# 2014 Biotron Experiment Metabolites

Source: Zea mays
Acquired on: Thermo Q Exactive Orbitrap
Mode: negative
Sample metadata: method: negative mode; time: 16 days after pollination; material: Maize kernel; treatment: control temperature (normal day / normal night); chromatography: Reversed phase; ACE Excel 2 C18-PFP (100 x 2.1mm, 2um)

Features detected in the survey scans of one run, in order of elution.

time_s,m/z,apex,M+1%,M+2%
773,283.191,3.7e4,-,-
773,172.941,2.9e4,-,-
773,351.229,2.4e4,-,-
774,285.207,1.5e5,21,-
774,211.134,2.4e4,-,-
775,571.291,2.7e5,28,6
775,111.007,6.9e4,-,-
775,113.017,5.8e4,-,-
775,639.277,4.0e4,-,-
775,417.287,3.3e4,-,-
775,255.123,3.0e4,-,-
775,313.077,2.5e4,-,-
775,321.210,2.3e4,-,-
775,358.260,7.7e4,27,-
775,430.974,6.6e4,-,-
775,309.207,5.9e4,-,-
775,597.306,4.9e4,37,-
775,379.209,4.5e4,-,-
775,305.175,2.3e4,-,-
776,362.291,4.1e4,-,-
776,297.169,3.0e4,-,-
777,301.239,3.7e4,-,-
777,238.071,3.6e4,-,-
778,214.051,5.1e4,-,-
778,365.139,4.1e4,-,-
779,281.063,2.3e5,15,-
780,538.314,1.1e5,26,12
780,612.250,1.1e5,27,-
780,680.242,3.7e4,-,-
780,223.046,2.5e4,-,-
781,791.369,1.4e5,39,16
781,277.145,1.3e5,19,-
781,249.149,7.4e4,-,-
781,859.354,4.5e4,43,-
781,231.139,2.4e4,-,-
782,417.286,1.0e5,-,-
782,249.113,4.5e4,-,-
782,183.992,3.2e4,-,-
782,211.133,2.8e4,-,-
782,149.045,2.3e4,-,-
782,388.307,2.3e4,-,-
784,383.241,3.0e5,20,-
784,263.165,6.9e4,19,-
784,90.980,2.6e4,-,-
784,644.251,2.3e4,-,-
784,295.154,1.6e5,16,-
784,451.230,6.7e4,31,-
784,363.143,3.7e4,-,-
784,193.907,2.4e4,-,-
785,112.998,3.3e5,-,-
785,307.190,2.8e4,-,-
785,832.600,2.7e4,-,-
785,303.027,2.7e4,-,-
786,321.172,6.3e4,26,-
786,597.305,5.0e4,-,-
787,321.175,6.6e4,24,-
788,889.528,4.0e4,-,-
788,483.271,3.4e4,21,-
789,680.242,1.4e5,27,-
789,953.560,8.7e4,50,-
789,431.221,8.4e4,-,-
789,559.314,7.9e4,36,-
789,534.238,6.8e4,-,-
789,748.230,5.0e4,15,-
789,574.254,4.1e4,-,-
789,596.234,3.0e4,-,-
789,606.238,2.5e4,-,-
789,536.234,2.4e4,-,-
790,602.222,2.9e4,-,-
790,112.863,2.6e4,-,-
790,575.261,2.4e5,34,-
790,113.110,6.4e4,-,-
790,643.244,6.3e4,-,-
790,91.026,2.6e4,-,-
790,396.992,2.3e4,-,-
791,112.859,5.7e4,-,-
791,91.093,3.2e4,-,-
791,90.912,2.9e4,-,-
791,895.544,2.3e4,-,-
792,313.238,2.0e5,-,-
793,311.223,2.6e5,24,-
793,381.226,2.8e4,-,-
793,513.135,2.3e4,-,-
793,377.162,2.3e5,14,-
793,445.147,4.6e4,-,-
793,362.167,2.4e4,-,-
795,429.152,2.9e4,-,-
796,822.542,1.0e5,-,-
796,832.612,3.7e4,-,-
796,721.498,2.7e4,-,-
796,447.145,2.5e4,-,-
796,292.081,2.3e4,-,-
797,266.104,1.8e5,15,-
797,113.110,5.3e4,-,-
797,300.932,2.7e4,-,-
797,334.090,2.4e4,-,-
798,627.300,4.1e4,-,-
798,275.169,3.9e4,-,-
798,490.294,2.4e4,-,-
799,559.314,2.4e5,30,-
